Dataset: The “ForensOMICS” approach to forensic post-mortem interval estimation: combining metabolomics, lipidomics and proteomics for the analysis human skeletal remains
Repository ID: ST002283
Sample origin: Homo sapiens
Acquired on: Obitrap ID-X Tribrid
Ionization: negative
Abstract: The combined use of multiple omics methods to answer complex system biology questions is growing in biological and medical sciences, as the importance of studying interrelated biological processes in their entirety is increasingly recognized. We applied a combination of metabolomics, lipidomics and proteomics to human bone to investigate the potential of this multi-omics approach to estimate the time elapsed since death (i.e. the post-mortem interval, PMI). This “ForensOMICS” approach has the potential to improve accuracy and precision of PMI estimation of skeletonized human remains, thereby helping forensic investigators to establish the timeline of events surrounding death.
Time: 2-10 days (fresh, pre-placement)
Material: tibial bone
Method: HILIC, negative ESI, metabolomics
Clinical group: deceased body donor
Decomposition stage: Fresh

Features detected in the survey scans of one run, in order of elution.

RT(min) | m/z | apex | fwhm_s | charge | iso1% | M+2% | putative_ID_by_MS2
7.87 | 837.607 | 6.2e5 | 6 | 1 | 57 | 14 |
7.88 | 979.702 | 9.3e5 | 21 | - | - | - |
7.88 | 835.663 | 6.4e5 | 5 | 1 | 74 | - |
7.88 | 995.699 | 4.0e5 | 32 | 1 | 63 | - |
7.88 | 807.629 | 2.5e5 | 7 | 1 | 51 | - |
7.89 | 735.576 | 3.3e6 | 5 | 1 | 47 | 12 |
7.89 | 781.581 | 5.1e5 | 5 | 1 | 52 | 18 |
7.89 | 790.615 | 2.8e5 | 10 | - | - | - |
7.89 | 803.563 | 2.8e5 | 5 | 1 | 54 | - |
7.90 | 963.710 | 6.3e6 | 16 | 1 | 62 | - |
7.91 | 863.621 | 5.5e5 | 18 | - | - | - |
7.91 | 833.648 | 3.7e5 | 5 | 1 | 59 | - |
7.93 | 895.684 | 6.8e5 | 19 | 1 | 55 | - |
7.94 | 989.725 | 8.6e6 | 15 | 1 | 64 | - |
7.97 | 948.718 | 1.6e6 | 22 | - | - | - |
7.97 | 1057.713 | 6.2e5 | 14 | 1 | 75 | - |
7.98 | 764.577 | 7.8e5 | 6 | 1 | 42 | 13 |
7.98 | 980.704 | 6.4e5 | 22 | - | - | - |
7.98 | 405.266 | 3.2e5 | 27 | - | - | - |
7.98 | 921.699 | 1.2e6 | 23 | 1 | 58 | - |
7.98 | 847.663 | 6.2e5 | 6 | 1 | 58 | 16 |
7.98 | 864.625 | 3.0e5 | 19 | - | - | - |
7.98 | 709.560 | 2.4e5 | 5 | 1 | 47 | - |
7.99 | 790.594 | 8.3e5 | 6 | 1 | 50 | 17 |
8.00 | 596.524 | 3.8e5 | 5 | 1 | 39 | 13 |
8.03 | 584.523 | 4.4e6 | 5 | 1 | 40 | 9 |
8.03 | 730.437 | 5.7e5 | 134 | - | - | - |
8.03 | 574.495 | 5.3e5 | 5 | 1 | 41 | 30 |
8.03 | 601.514 | 3.4e5 | 5 | 1 | 40 | - |
8.03 | 721.560 | 2.7e5 | 6 | 1 | 61 | - |
8.03 | 698.501 | 2.7e5 | 5 | 1 | 52 | - |
8.04 | 735.575 | 2.1e6 | 5 | - | - | - |
8.04 | 723.575 | 7.0e5 | 5 | 1 | 46 | 12 | C43H80O8 [M-H]-
8.04 | 889.637 | 5.5e5 | 7 | 1 | 64 | - |
8.04 | 781.580 | 4.0e5 | 5 | 1 | 52 | 15 |
8.04 | 581.524 | 3.0e5 | 5 | 1 | 35 | - |
8.05 | 795.559 | 4.0e5 | 5 | 1 | 50 | 22 |
8.07 | 947.715 | 2.8e6 | 22 | - | - | - |
8.07 | 801.622 | 4.8e5 | 6 | - | - | - |
8.07 | 809.575 | 3.9e5 | 5 | 1 | 53 | - |
8.07 | 936.681 | 3.8e5 | 27 | - | - | - |
8.08 | 761.591 | 2.2e6 | 5 | 1 | 49 | - |
8.08 | 893.668 | 3.1e5 | 27 | - | - | - |
8.08 | 836.662 | 2.8e5 | 8 | 1 | 48 | - |
8.10 | 491.358 | 6.8e6 | 247 | - | - | - |
8.10 | 749.591 | 4.7e6 | 5 | 1 | 49 | 14 | C45H81O8-
8.10 | 973.730 | 3.6e6 | 17 | 1 | 63 | - |
8.10 | 795.596 | 9.3e5 | 6 | 1 | 54 | 17 |
8.10 | 919.684 | 8.2e5 | 18 | - | - | - |
8.10 | 935.678 | 5.7e5 | 23 | - | - | - |
8.10 | 493.358 | 5.7e5 | 246 | - | - | - |
8.10 | 807.596 | 3.2e5 | 5 | 1 | 52 | - |
8.10 | 835.664 | 3.1e5 | 5 | - | - | - |
8.10 | 959.678 | 2.7e5 | 17 | - | - | - |
8.11 | 939.710 | 2.4e6 | 11 | 1 | 61 | 21 |
8.11 | 1006.722 | 3.5e5 | 63 | - | - | - |
8.11 | 817.578 | 3.3e5 | 5 | 1 | 57 | - |
8.11 | 909.662 | 3.2e5 | 28 | 1 | 66 | - |
8.11 | 1045.714 | 2.7e5 | 31 | - | - | - |
8.11 | 1019.699 | 2.5e5 | 30 | - | - | - |
8.13 | 1173.286 | 5.7e5 | 5 | 1 | 111 | - |
8.15 | 920.688 | 4.4e5 | 19 | - | - | - |
8.16 | 596.524 | 2.5e6 | 5 | 1 | 43 | 9 | Cer 35:1;O2, C35H69NO3 [M+HCOO]-
8.16 | 586.495 | 4.0e5 | 5 | 1 | 37 | 33 |
8.19 | 837.607 | 1.4e6 | 6 | 1 | 48 | - |
8.20 | 931.721 | 3.2e5 | 22 | 1 | 68 | - |
8.21 | 723.576 | 6.5e5 | 5 | 1 | 48 | 13 | C43H80O8 [M-H]-
8.21 | 847.664 | 3.7e5 | 6 | 1 | 63 | - |
8.21 | 641.374 | 3.3e5 | 181 | - | - | - |
8.23 | 806.588 | 1.1e6 | 5 | 1 | 45 | 13 | C43H85NO10P-
8.23 | 891.654 | 3.5e5 | 7 | 1 | 79 | - |
8.24 | 957.736 | 4.1e5 | 9 | 1 | 66 | - |
8.24 | 817.578 | 3.5e5 | 5 | 1 | 49 | - | C46H82NaO10-
8.24 | 805.578 | 3.4e5 | 5 | - | - | - |
8.25 | 749.591 | 4.8e6 | 6 | 1 | 50 | 14 | C45H81O8-
8.25 | 783.597 | 1.1e6 | 5 | 1 | 48 | 15 |
8.25 | 815.638 | 5.8e5 | 16 | - | - | - |
8.25 | 796.600 | 4.9e5 | 6 | 1 | 28 | - |
8.26 | 737.591 | 5.0e6 | 5 | 1 | 47 | 13 |
8.26 | 809.575 | 8.9e5 | 5 | 1 | 47 | - |
8.27 | 917.669 | 1.1e6 | 7 | 1 | 60 | - |
8.27 | 972.718 | 8.3e5 | 21 | - | - | - |
8.27 | 775.607 | 3.9e6 | 6 | 1 | 51 | 17 |
8.27 | 821.612 | 7.2e5 | 13 | 1 | 62 | - |
8.27 | 843.594 | 2.5e5 | 6 | - | - | - |
8.28 | 835.591 | 6.2e5 | 5 | 1 | 52 | - |
8.28 | 871.612 | 4.4e5 | 6 | 1 | 47 | - | C45H89N2NaO10P-
8.28 | 799.584 | 3.5e5 | 6 | 1 | 59 | 46 |
8.28 | 893.564 | 3.0e5 | 6 | 1 | 64 | 22 |
8.29 | 832.602 | 2.5e6 | 6 | 1 | 45 | 12 |
8.29 | 831.594 | 1.7e6 | 5 | - | - | - |
8.29 | 899.581 | 3.1e5 | 5 | 1 | 89 | - |
8.30 | 763.607 | 3.0e7 | 6 | 1 | 51 | 14 |
8.30 | 809.612 | 5.8e6 | 6 | 1 | 54 | 16 | C47H85O10-
8.30 | 803.626 | 4.3e6 | 6 | 1 | 50 | - | C44H88N2O8P-
8.30 | 735.576 | 1.3e6 | 6 | 1 | 52 | - |
8.31 | 943.684 | 1.2e6 | 19 | 1 | 65 | - |
8.31 | 1095.880 | 2.9e5 | 6 | 1 | 72 | - |
8.32 | 965.726 | 7.3e6 | 20 | 1 | 61 | - |
8.32 | 1033.713 | 3.6e5 | 15 | 1 | 60 | - |
8.33 | 837.635 | 5.0e5 | 4 | - | - | - |
8.33 | 955.702 | 4.8e5 | 29 | 1 | 62 | - |
8.34 | 855.656 | 5.2e6 | 6 | 1 | 55 | 17 | C47H91N2O6P [M+HCOO]-
8.34 | 923.644 | 5.2e5 | 5 | 1 | 60 | 24 |
8.35 | 991.741 | 7.0e6 | 15 | 1 | 67 | - |
8.35 | 1059.729 | 4.1e5 | 16 | 1 | 64 | - |
8.38 | 829.641 | 3.2e6 | 5 | 1 | 53 | 14 | C46H90N2O8P-
8.38 | 1017.757 | 4.3e5 | 19 | - | - | - |
8.38 | 897.628 | 3.6e5 | 6 | 1 | 43 | - |
8.39 | 737.591 | 3.4e6 | 6 | 1 | 50 | 13 |
8.39 | 783.597 | 7.8e5 | 5 | 1 | 50 | 14 |
8.39 | 837.606 | 5.9e5 | 5 | - | - | - |
8.39 | 917.706 | 5.4e5 | 4 | 1 | 57 | 21 |
8.39 | 816.640 | 3.5e5 | 8 | - | - | - |
8.39 | 805.578 | 2.4e5 | 5 | - | - | - |
8.40 | 839.621 | 3.5e5 | 6 | - | - | - |
8.40 | 878.664 | 2.6e5 | 11 | - | - | - |
8.40 | 863.622 | 5.1e5 | 6 | - | - | - |
8.42 | 865.638 | 1.6e6 | 6 | 1 | 54 | - |
8.42 | 877.660 | 2.5e5 | 32 | - | - | - |
8.42 | 763.607 | 2.7e7 | 6 | 1 | 52 | 14 |
8.42 | 969.699 | 1.0e6 | 7 | 1 | 65 | - |
8.42 | 893.564 | 3.4e5 | 5 | 1 | 51 | 19 |
8.43 | 831.594 | 1.7e6 | 5 | - | - | - |
8.43 | 811.619 | 7.9e5 | 6 | 1 | 19 | - |
8.43 | 899.581 | 2.9e5 | 6 | - | - | - |
8.45 | 825.601 | 3.6e5 | 6 | 1 | 72 | 45 |
8.46 | 789.622 | 2.5e7 | 6 | 1 | 54 | 16 | C48H85O8-
8.46 | 835.627 | 4.1e6 | 6 | 1 | 55 | 15 |
8.46 | 857.609 | 1.6e6 | 6 | 1 | 55 | 17 |
8.46 | 925.596 | 2.5e5 | 6 | 1 | 52 | 21 |
8.47 | 919.580 | 2.5e5 | 7 | 1 | 73 | 25 |
8.48 | 981.719 | 1.2e6 | 25 | - | - | - |
8.48 | 851.622 | 3.6e5 | 7 | 1 | 68 | - |
8.49 | 808.627 | 5.5e5 | 5 | - | - | - |
8.49 | 914.696 | 2.5e5 | 15 | - | - | - |
8.51 | 743.581 | 1.0e6 | 13 | - | - | - |
8.51 | 877.640 | 4.3e5 | 5 | 1 | 54 | - |
8.51 | 1023.730 | 3.3e5 | 38 | - | - | - |
8.52 | 940.713 | 9.1e5 | 21 | - | - | - |
8.52 | 982.722 | 8.0e5 | 26 | - | - | - |
8.52 | 911.678 | 3.2e5 | 27 | 1 | 64 | - |
8.53 | 1008.738 | 5.5e5 | 36 | - | - | - |
8.53 | 594.544 | 4.0e5 | 5 | 1 | 41 | 11 |
8.53 | 917.706 | 3.7e5 | 6 | 1 | 67 | - |
8.53 | 834.644 | 3.7e5 | 6 | - | - | - |
8.54 | 933.737 | 4.5e5 | 19 | 1 | 60 | - |
8.55 | 627.529 | 5.1e5 | 5 | 1 | 42 | - |
8.55 | 1005.719 | 5.1e5 | 63 | - | - | - |
8.55 | 1029.720 | 3.8e5 | 40 | 1 | 63 | - |
8.55 | 943.723 | 3.4e5 | 6 | 1 | 57 | - |
8.56 | 610.539 | 1.0e7 | 5 | 1 | 41 | 10 | C37H72NO5-
8.56 | 600.511 | 9.4e5 | 5 | 1 | 43 | 33 |
8.56 | 678.527 | 2.8e5 | 5 | 1 | 35 | - |
8.57 | 724.517 | 3.0e5 | 5 | 1 | 60 | 19 |
8.57 | 1048.734 | 2.7e5 | 39 | - | - | - |
8.58 | 939.709 | 1.8e6 | 19 | - | - | - |
8.58 | 1007.735 | 9.3e5 | 29 | - | - | - |
8.58 | 744.584 | 5.1e5 | 13 | 1 | 32 | 8 |
8.58 | 913.693 | 4.0e5 | 17 | - | - | - |
8.58 | 959.752 | 3.9e5 | 18 | 1 | 73 | - |
8.59 | 865.638 | 1.7e6 | 6 | 1 | 53 | 21 | C47H91N2NaO8P-
8.61 | 897.700 | 8.5e5 | 8 | 1 | 54 | 18 |
8.61 | 1021.715 | 4.5e5 | 51 | 1 | 69 | - |
8.61 | 1032.739 | 2.9e5 | 49 | - | - | - |
8.62 | 891.654 | 1.4e6 | 8 | 1 | 64 | 27 |
8.62 | 843.656 | 1.4e6 | 5 | 1 | 51 | 14 | C47H92N2O8P-
8.63 | 662.571 | 3.4e5 | 9 | 1 | 49 | - |
8.63 | 957.710 | 2.8e5 | 18 | 1 | 68 | - |
8.64 | 923.716 | 3.5e6 | 9 | 1 | 59 | 19 |
8.64 | 1035.728 | 3.5e5 | 11 | 1 | 67 | - |
8.64 | 751.606 | 3.0e5 | 6 | 1 | 48 | - |
8.64 | 804.641 | 2.6e5 | 7 | - | - | - |
8.65 | 967.741 | 5.3e6 | 13 | 1 | 60 | 20 |
8.65 | 636.555 | 1.0e6 | 6 | 1 | 42 | 10 | C39H74NO5-
8.65 | 1047.730 | 4.5e5 | 40 | - | - | - |
8.65 | 808.627 | 3.8e5 | 6 | 1 | 48 | - |
8.65 | 1178.774 | 2.6e5 | 6 | 1 | 60 | 31 |
8.66 | 803.638 | 4.5e5 | 7 | - | - | - |
8.67 | 817.642 | 1.2e6 | 6 | 1 | 53 | 14 | C45H90N2O8P-
8.67 | 777.622 | 8.5e5 | 10 | 1 | 55 | 15 |
8.67 | 1003.705 | 3.8e5 | 36 | 1 | 62 | - |
8.67 | 895.684 | 2.9e5 | 32 | 1 | 62 | - |
8.68 | 949.730 | 5.4e6 | 22 | 1 | 60 | - |
8.68 | 937.694 | 1.3e6 | 23 | 1 | 63 | - |
8.68 | 1031.735 | 4.1e5 | 52 | - | - | - |
8.69 | 961.695 | 1.1e6 | 26 | 1 | 65 | - |
8.69 | 834.644 | 3.8e5 | 5 | 1 | 47 | - |
8.69 | 1152.758 | 3.6e5 | 5 | 1 | 67 | 30 | C59H110NO20-
8.69 | 970.751 | 2.9e5 | 12 | - | - | - |
8.69 | 688.586 | 2.6e5 | 9 | 1 | 56 | 14 |
8.70 | 921.700 | 1.3e6 | 24 | 1 | 56 | - |
8.70 | 987.710 | 1.0e6 | 25 | - | - | - |
8.70 | 763.608 | 4.6e5 | 6 | 1 | 59 | - |
8.70 | 1049.745 | 3.1e5 | 47 | - | - | - |
8.70 | 1017.714 | 2.8e5 | 11 | - | - | - |
8.73 | 988.713 | 6.9e5 | 23 | - | - | - |
8.74 | 963.710 | 3.0e6 | 24 | 1 | 61 | - |
8.74 | 948.719 | 2.0e6 | 24 | - | - | - |
8.74 | 919.686 | 8.5e5 | 16 | 1 | 59 | - |
8.74 | 731.439 | 3.3e5 | 134 | - | - | - |
8.74 | 1016.744 | 2.7e5 | 20 | - | - | - |
8.75 | 952.749 | 1.1e6 | 23 | - | - | - |
8.78 | 945.700 | 3.6e6 | 8 | 1 | 64 | - |
8.78 | 837.607 | 4.3e5 | 6 | 1 | 59 | - |
8.79 | 947.715 | 3.4e6 | 27 | - | - | - |
8.79 | 989.725 | 2.1e6 | 44 | 1 | 66 | - |
8.79 | 935.753 | 2.9e5 | 9 | 1 | 68 | - |
8.80 | 791.638 | 6.8e5 | 5 | 1 | 56 | 15 |
8.82 | 612.555 | 9.3e5 | 5 | 1 | 42 | 10 |
8.83 | 961.768 | 3.3e5 | 19 | 1 | 66 | - |
8.83 | 751.607 | 3.1e5 | 4 | 1 | 49 | 11 |
8.84 | 973.730 | 2.5e6 | 34 | 1 | 65 | - | C58H101O11-
8.84 | 1016.724 | 8.7e5 | 5 | 1 | 59 | 21 | C54H101NO13 [M+HCOO]-
8.84 | 817.653 | 8.3e5 | 6 | 1 | 62 | 18 |
8.84 | 1033.750 | 3.4e5 | 30 | 1 | 55 | - |
8.84 | 1014.729 | 2.5e5 | 50 | - | - | - |
8.85 | 609.555 | 4.5e5 | 5 | 1 | 36 | 9 |
8.85 | 839.620 | 2.8e5 | 15 | - | - | - |
8.87 | 953.751 | 2.7e5 | 18 | - | - | - |
8.88 | 777.622 | 7.8e5 | 8 | 1 | 54 | 13 |
8.88 | 849.643 | 4.6e5 | 22 | 1 | 57 | - |
8.88 | 875.659 | 2.8e5 | 12 | 1 | 63 | - |
8.94 | 624.555 | 5.0e5 | 5 | 1 | 46 | 10 | C38H74NO5-
8.96 | 857.672 | 2.0e7 | 5 | 1 | 53 | 16 | C48H94N2O8P-
8.96 | 971.715 | 3.4e6 | 8 | 1 | 64 | - |
8.96 | 925.659 | 2.1e6 | 5 | 1 | 55 | 18 | C49H95N2NaO10P-
8.96 | 847.643 | 4.5e5 | 4 | 1 | 47 | - |
8.96 | 987.629 | 3.3e5 | 5 | 1 | 71 | 19 |
8.96 | 797.648 | 3.2e5 | 5 | 1 | 55 | 16 |
8.97 | 993.645 | 3.3e5 | 5 | 1 | 53 | 15 |
8.97 | 1019.771 | 3.1e5 | 24 | 1 | 89 | - |
8.97 | 937.734 | 2.5e5 | 12 | 1 | 64 | - |
9.00 | 765.622 | 1.9e6 | 6 | 1 | 53 | 16 |
9.00 | 811.628 | 5.2e5 | 5 | 1 | 49 | 18 | C47H87O10-
9.00 | 823.627 | 4.4e5 | 15 | - | - | - |
9.02 | 831.657 | 1.3e7 | 5 | 1 | 50 | 14 |
9.02 | 899.644 | 1.4e6 | 5 | 1 | 50 | 13 |
9.02 | 743.581 | 4.0e5 | 9 | 1 | 53 | 18 |
9.02 | 821.627 | 2.9e5 | 5 | 1 | 45 | - |
9.04 | 791.638 | 5.8e6 | 5 | 1 | 51 | 15 |
9.04 | 837.643 | 1.4e6 | 5 | 1 | 53 | 14 | C49H89O10-
9.04 | 817.654 | 8.2e5 | 11 | 1 | 46 | 15 |
9.04 | 929.705 | 3.0e5 | 21 | - | - | - |
9.05 | 859.626 | 3.5e5 | 5 | 1 | 56 | 19 |
9.06 | 893.669 | 3.4e5 | 7 | 1 | 59 | - |
9.08 | 925.731 | 2.0e6 | 6 | 1 | 53 | 17 |
9.08 | 983.734 | 9.1e5 | 26 | 1 | 63 | 38 |
9.08 | 1013.725 | 3.9e5 | 58 | - | - | - |
9.10 | 1009.751 | 9.2e5 | 20 | 1 | 64 | - |
9.11 | 951.746 | 1.3e7 | 14 | 1 | 60 | 20 |
9.11 | 1019.734 | 6.8e5 | 6 | 1 | 67 | 29 |
9.12 | 940.713 | 5.2e5 | 24 | - | - | - |
9.12 | 879.660 | 2.8e5 | 50 | - | - | - |
9.13 | 967.740 | 5.9e6 | 19 | 1 | 54 | 19 |
9.13 | 993.756 | 4.8e6 | 18 | 1 | 63 | - |
9.13 | 923.715 | 1.2e6 | 24 | 1 | 58 | - |
9.13 | 941.722 | 1.1e6 | 19 | 1 | 56 | 30 |
9.13 | 1015.740 | 7.5e5 | 39 | - | - | - |
9.13 | 772.484 | 6.2e5 | 70 | - | - | - |
9.13 | 683.421 | 4.6e5 | 98 | 1 | 57 | - |
9.13 | 1046.753 | 4.0e5 | 14 | - | - | - |
9.13 | 1035.727 | 2.8e5 | 18 | 1 | 73 | - |
9.13 | 1011.759 | 2.8e5 | 20 | - | - | - |
9.14 | 1061.743 | 3.0e5 | 18 | - | - | - |
9.17 | 949.731 | 4.8e6 | 21 | 1 | 62 | - |
9.17 | 995.765 | 1.2e6 | 21 | - | - | - |
9.17 | 854.669 | 9.1e5 | 4 | 1 | 52 | 14 | C49H92NO10-
9.17 | 1018.759 | 4.0e5 | 35 | - | - | - |
9.17 | 773.486 | 3.7e5 | 74 | - | - | - |
9.17 | 871.687 | 2.7e5 | 6 | 1 | 61 | 22 |
9.17 | 726.623 | 2.4e5 | 4 | 1 | 45 | 13 |
9.20 | 996.771 | 4.7e5 | 18 | - | - | - |
9.21 | 860.690 | 3.3e5 | 6 | 1 | 32 | - |
9.21 | 893.669 | 2.9e5 | 7 | - | - | - |
9.22 | 828.654 | 1.1e6 | 5 | 1 | 57 | 15 |
9.25 | 622.576 | 8.5e5 | 5 | 1 | 47 | 13 |
9.26 | 977.761 | 1.0e7 | 15 | 1 | 63 | 22 |
9.26 | 965.725 | 4.9e6 | 23 | 1 | 58 | - |
9.26 | 991.741 | 4.5e6 | 22 | 1 | 61 | - |
9.26 | 1045.749 | 6.4e5 | 14 | - | - | - |
9.26 | 833.672 | 4.9e5 | 5 | 1 | 51 | 12 | SM 40:0;O2, C45H93N2O6P [M+HCOO]-
9.26 | 655.561 | 2.8e5 | 9 | - | - | - |
9.30 | 638.571 | 5.4e6 | 6 | 1 | 43 | 10 |
9.30 | 628.542 | 4.1e5 | 6 | - | - | - |
9.30 | 690.602 | 7.4e6 | 5 | 1 | 49 | 12 | C43H80NO5-
9.30 | 975.746 | 4.0e6 | 22 | 1 | 62 | - |
9.30 | 680.573 | 5.9e5 | 6 | 1 | 65 | 32 |
9.31 | 1180.789 | 2.8e5 | 5 | 1 | 76 | 29 |
9.34 | 664.586 | 4.6e6 | 5 | 1 | 46 | 12 | C41H78NO5-
9.34 | 845.672 | 3.3e6 | 5 | 1 | 53 | 16 | C46H93N2O6P [M+HCOO]-
9.34 | 913.660 | 3.7e5 | 5 | 1 | 48 | 10 | C48H95N2NaO10P-
9.35 | 1017.755 | 6.2e5 | 40 | - | - | - |
9.36 | 654.558 | 4.0e5 | 6 | - | - | - |
9.37 | 998.734 | 6.5e5 | 32 | - | - | - |
9.41 | 997.730 | 9.3e5 | 38 | - | - | - |
9.41 | 981.757 | 5.7e5 | 16 | 1 | 70 | - |
9.42 | 1007.773 | 8.5e5 | 17 | 1 | 70 | - |
9.42 | 1001.759 | 7.3e5 | 46 | 1 | 55 | - |
9.42 | 1019.769 | 3.2e5 | 10 | 1 | 62 | - |
9.43 | 527.445 | 3.7e6 | 5 | 1 | 39 | 8 | C35H59O3-
9.45 | 958.739 | 4.0e5 | 19 | - | - | - |
9.48 | 999.745 | 1.4e6 | 25 | 1 | 56 | - |
9.48 | 903.690 | 1.1e6 | 10 | 1 | 61 | - |
9.48 | 1033.788 | 3.5e5 | 19 | - | - | - |
9.48 | 931.720 | 9.8e5 | 21 | 1 | 57 | - |
9.50 | 1018.741 | 1.0e6 | 5 | 1 | 66 | 25 | C55H104NO15-
9.50 | 710.628 | 6.7e5 | 6 | 1 | 52 | 12 |
9.50 | 1034.791 | 3.3e5 | 15 | - | - | - |
9.50 | 640.586 | 3.0e5 | 5 | 1 | 40 | 11 | C39H78NO5-
9.52 | 842.670 | 4.8e5 | 5 | 1 | 53 | 18 | C48H92NO10-
9.53 | 965.766 | 3.3e5 | 12 | 1 | 76 | - |
9.55 | 678.602 | 1.9e6 | 4 | 1 | 48 | 11 | C42H80NO5-
9.55 | 1025.762 | 3.7e5 | 21 | 1 | 70 | - |
9.57 | 929.705 | 1.1e6 | 10 | 1 | 66 | - |
9.58 | 991.782 | 4.5e5 | 13 | - | - | - |
9.61 | 652.586 | 1.6e6 | 5 | 1 | 44 | 11 |
9.61 | 992.785 | 3.2e5 | 12 | - | - | - |
9.64 | 955.721 | 1.0e6 | 16 | 1 | 63 | - |
9.65 | 859.688 | 1.3e7 | 5 | 1 | 54 | 17 |
9.65 | 927.676 | 1.5e6 | 6 | 1 | 54 | - | C49H97N2NaO10P-
9.65 | 953.760 | 9.4e5 | 7 | 1 | 53 | 13 |
9.65 | 849.659 | 3.4e5 | 6 | 1 | 48 | 57 |
9.65 | 995.662 | 3.2e5 | 5 | 1 | 49 | 22 |
9.65 | 989.645 | 3.1e5 | 5 | 1 | 65 | 15 |
9.65 | 799.664 | 2.4e5 | 5 | 1 | 42 | 17 |
9.66 | 979.777 | 2.6e6 | 7 | 1 | 62 | 20 |
9.66 | 995.771 | 9.5e5 | 19 | 1 | 62 | - |
9.66 | 1003.774 | 3.2e5 | 48 | - | - | - |
9.66 | 793.654 | 2.8e5 | 5 | 1 | 55 | 14 |
9.66 | 970.757 | 2.6e5 | 20 | - | - | - |
9.66 | 1021.786 | 2.4e5 | 16 | - | - | - |
9.67 | 1005.792 | 3.6e5 | 15 | 1 | 68 | - |
9.68 | 1019.771 | 3.0e5 | 16 | - | - | - |
9.69 | 691.535 | 4.7e5 | 102 | - | - | - |
9.75 | 926.734 | 2.9e5 | 12 | - | - | - |
9.78 | 754.654 | 2.4e5 | 6 | 1 | 51 | 15 | C45H88NO7-
9.81 | 856.685 | 1.4e6 | 4 | 1 | 57 | 17 | C49H94NO10-
9.83 | 879.691 | 2.9e5 | 13 | - | - | - |
9.84 | 682.589 | 2.5e6 | 5 | 1 | 52 | 37 |
9.84 | 676.623 | 1.3e6 | 5 | 1 | 50 | 12 |
9.84 | 709.608 | 8.5e5 | 5 | 1 | 45 | 11 |
9.84 | 861.703 | 3.1e5 | 5 | 1 | 49 | 14 | SM 42:0;O2, C47H97N2O6P [M+HCOO]-
9.85 | 692.618 | 2.7e7 | 5 | 1 | 49 | 12 | C43H82NO5-
9.85 | 760.605 | 8.9e5 | 5 | 1 | 47 | 13 | C44H83NNaO7-
9.88 | 650.607 | 1.7e6 | 5 | 1 | 45 | 10 |
9.90 | 656.574 | 1.6e6 | 5 | 1 | 51 | 38 |
9.90 | 734.589 | 6.3e5 | 5 | 1 | 42 | 11 |
9.91 | 666.602 | 2.2e7 | 5 | 1 | 46 | 11 | C41H80NO5-
9.91 | 1009.788 | 1.8e6 | 17 | 1 | 71 | 26 |
9.91 | 1035.804 | 1.5e6 | 16 | 1 | 77 | 31 |
9.91 | 895.677 | 3.3e5 | 13 | 1 | 71 | 48 |
9.91 | 780.578 | 3.0e5 | 5 | 1 | 61 | 20 |
9.96 | 905.705 | 2.4e6 | 12 | 1 | 64 | - |
9.96 | 909.735 | 3.4e5 | 18 | 1 | 57 | - |
9.98 | 931.721 | 7.2e6 | 11 | 1 | 61 | - |
9.98 | 921.696 | 8.0e5 | 13 | 1 | 71 | - |
10.02 | 957.736 | 6.0e6 | 11 | 1 | 65 | - |
10.02 | 993.794 | 1.5e6 | 13 | 1 | 65 | 20 |
10.03 | 1019.809 | 1.2e6 | 14 | 1 | 73 | 26 |
10.03 | 706.633 | 8.3e5 | 6 | 1 | 53 | 15 |
10.03 | 947.709 | 5.6e5 | 12 | 1 | 85 | - |
10.07 | 405.266 | 8.8e5 | 13 | 1 | 24 | 2 |
10.07 | 695.636 | 4.9e5 | 5 | 1 | 25 | 4 |
10.10 | 668.618 | 8.1e5 | 5 | 1 | 48 | 12 | C41H82NO5-
10.12 | 712.643 | 3.7e5 | 5 | 1 | 46 | 11 | C42H85NO4 [M+HCOO]-
10.18 | 680.618 | 8.6e6 | 5 | 1 | 47 | 12 | C42H82NO5-
10.18 | 670.589 | 1.1e6 | 5 | 1 | 49 | 34 |
10.18 | 664.623 | 4.1e5 | 5 | 1 | 50 | 10 |
10.18 | 697.608 | 3.5e5 | 5 | 1 | 47 | 11 |
10.18 | 710.628 | 3.4e5 | 5 | 1 | 50 | - | C43H84NO6-
10.18 | 748.604 | 2.9e5 | 5 | 1 | 44 | 9 | C43H83NNaO7-
10.18 | 983.757 | 2.6e5 | 49 | - | - | - |
10.19 | 945.736 | 3.3e5 | 11 | 1 | 69 | - |
10.25 | 953.761 | 6.5e5 | 12 | 1 | 59 | 19 |
10.27 | 1037.819 | 2.5e5 | 16 | - | - | - |
10.28 | 937.766 | 4.7e5 | 17 | 1 | 62 | - |
10.28 | 897.692 | 3.3e5 | 10 | 1 | 77 | 54 |
10.28 | 964.785 | 2.9e5 | 19 | 1 | 31 | - |
10.33 | 907.721 | 1.5e6 | 14 | 1 | 59 | 21 |
10.34 | 923.708 | 9.2e5 | 15 | 1 | 67 | - |
10.34 | 837.615 | 3.1e5 | 148 | - | - | - |
10.38 | 933.737 | 1.0e7 | 10 | 1 | 61 | 22 |
10.38 | 805.621 | 2.9e6 | 46 | 1 | 62 | 26 |
10.38 | 763.574 | 2.2e6 | 69 | 1 | 58 | 25 |
10.38 | 720.649 | 9.5e5 | 4 | 1 | 49 | 14 |
10.38 | 835.613 | 8.2e5 | 149 | 1 | 67 | - |
10.38 | 682.633 | 3.8e5 | 4 | 1 | 50 | 12 | C42H84NO5-
10.38 | 954.650 | 2.6e5 | 31 | 1 | 76 | 39 |
10.39 | 949.724 | 1.0e6 | 14 | 1 | 71 | - |
10.41 | 959.752 | 1.3e7 | 10 | 1 | 64 | - |
10.41 | 976.745 | 2.5e5 | 14 | - | - | - |
10.42 | 985.766 | 3.0e5 | 21 | - | - | - |
10.44 | 678.639 | 1.4e6 | 5 | 1 | 49 | 14 |
10.45 | 694.633 | 3.1e7 | 5 | 1 | 48 | 12 | C43H84NO5-
10.45 | 684.605 | 1.6e6 | 5 | 1 | 47 | 38 |
10.45 | 711.623 | 6.2e5 | 5 | 1 | 43 | 11 |
10.45 | 762.620 | 5.8e5 | 5 | 1 | 43 | 12 | C44H85NNaO7-
10.47 | 808.620 | 3.1e5 | 14 | - | - | - |
10.49 | 1021.824 | 2.7e5 | 12 | 1 | 60 | 24 |
